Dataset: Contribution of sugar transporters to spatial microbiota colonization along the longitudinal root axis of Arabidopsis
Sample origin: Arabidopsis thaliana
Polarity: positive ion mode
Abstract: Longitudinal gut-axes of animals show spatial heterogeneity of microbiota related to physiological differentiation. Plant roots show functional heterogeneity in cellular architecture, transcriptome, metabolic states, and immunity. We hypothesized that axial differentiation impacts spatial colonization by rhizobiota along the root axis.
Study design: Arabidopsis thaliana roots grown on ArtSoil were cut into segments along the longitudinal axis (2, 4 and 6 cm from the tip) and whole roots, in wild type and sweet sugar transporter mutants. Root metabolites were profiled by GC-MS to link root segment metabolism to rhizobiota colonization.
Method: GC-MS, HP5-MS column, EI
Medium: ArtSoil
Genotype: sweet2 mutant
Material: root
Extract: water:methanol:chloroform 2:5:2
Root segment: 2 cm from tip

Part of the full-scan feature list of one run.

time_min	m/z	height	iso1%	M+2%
13.56	155.1	1.2e5	-	-
13.56	245.1	6.3e4	25	9
13.56	203.1	2.6e4	-	-
13.56	131.0	2.3e4	-	-
13.56	74.1	1.9e4	-	-
13.56	128.0	1.9e4	-	-
13.56	229.1	1.5e4	-	-
13.56	126.0	1.5e4	-	-
13.56	227.1	1.3e4	-	-
13.56	139.0	1.2e4	-	-
13.56	145.1	1.1e4	-	-
13.56	114.0	1.0e4	-	-
13.56	73.1	1.4e5	-	-
13.56	347.2	1.7e4	31	14
13.56	133.0	1.3e4	-	-
13.57	217.1	1.5e5	26	11
13.57	232.1	1.7e4	25	9
13.57	450.2	1.3e4	41	22
13.57	191.1	9.8e3	20	18
13.59	253.0	2.3e4	27	18
13.62	292.1	9.9e3	26	15
13.69	295.1	3.1e4	26	12
13.69	221.0	9.4e3	17	-
13.75	292.1	1.3e4	30	17
13.82	77.0	3.1e4	-	-
13.82	214.1	3.1e4	19	3
13.82	121.0	2.7e4	9	-
13.82	120.0	2.5e4	-	-
13.82	91.0	9.8e3	-	-
13.84	334.2	9.3e3	31	15
13.89	429.1	1.3e4	40	28
13.97	204.1	1.0e4	23	12
14.01	273.1	3.4e4	23	9
14.08	117.0	1.7e4	12	-
14.08	285.2	1.6e4	24	8
14.28	73.1	8.7e4	10	-
14.28	173.0	4.6e4	15	8
14.28	129.0	1.3e4	-	-
14.28	290.1	1.2e4	28	14
14.28	133.0	1.0e4	-	-
14.29	157.0	3.5e4	16	7
14.29	316.1	2.7e4	25	11
14.29	245.1	2.0e4	-	-
14.39	221.1	1.4e4	24	15
14.53	103.0	5.4e4	10	7
14.53	217.1	6.2e4	20	10
14.53	307.2	4.4e4	30	16
14.53	277.1	9.5e3	29	14
14.59	205.1	1.6e4	-	-
14.59	219.1	9.3e3	-	-
14.59	73.1	1.9e5	11	-
14.59	146.1	1.9e4	-	-
14.59	133.0	1.5e4	-	-
14.59	190.1	1.1e4	-	-
14.59	117.0	9.8e3	-	-
14.59	204.1	9.1e3	-	-
14.60	331.2	1.6e5	32	17
14.60	188.1	6.2e4	-	-
14.60	187.1	5.1e4	-	-
14.60	431.2	4.7e4	39	20
14.60	100.0	4.5e4	-	-
14.60	243.1	4.1e4	23	28
14.60	446.2	3.9e4	46	25
14.60	189.1	3.9e4	-	-
14.60	201.1	2.6e4	-	-
14.60	171.1	2.4e4	-	-
14.60	261.1	2.2e4	-	-
14.60	316.1	2.1e4	-	-
14.60	173.0	1.6e4	-	-
14.60	357.1	1.5e4	39	24
14.60	130.0	1.3e4	-	-
14.60	356.2	1.2e4	-	-
14.60	330.1	1.2e4	-	-
14.60	172.1	1.1e4	-	-
14.60	258.1	1.0e4	-	-
14.60	72.1	9.5e3	-	-
14.61	217.1	5.8e4	24	-
14.61	103.0	4.2e4	12	10
14.61	307.2	4.2e4	29	15
14.64	518.3	1.6e4	49	27
14.64	428.2	1.0e4	44	24
14.68	191.1	1.4e4	21	-
14.68	204.1	2.9e4	-	-
14.75	145.0	9.8e3	-	-
14.75	210.1	9.7e3	-	-
14.75	319.2	1.2e6	30	15
14.75	205.1	8.7e5	20	10
14.75	73.1	7.7e5	9	11
14.75	147.1	6.2e5	16	10
14.75	160.1	4.6e5	17	5
14.75	217.1	4.0e5	22	10
14.75	103.0	1.8e5	10	17
14.75	157.0	1.5e5	18	10
14.75	129.0	1.4e5	-	-
14.75	117.0	1.2e5	11	9
14.75	229.1	1.1e5	-	-
14.75	204.1	1.0e5	-	-
14.75	189.1	9.3e4	-	-
14.75	133.0	9.3e4	14	9
14.75	191.1	5.3e4	20	9
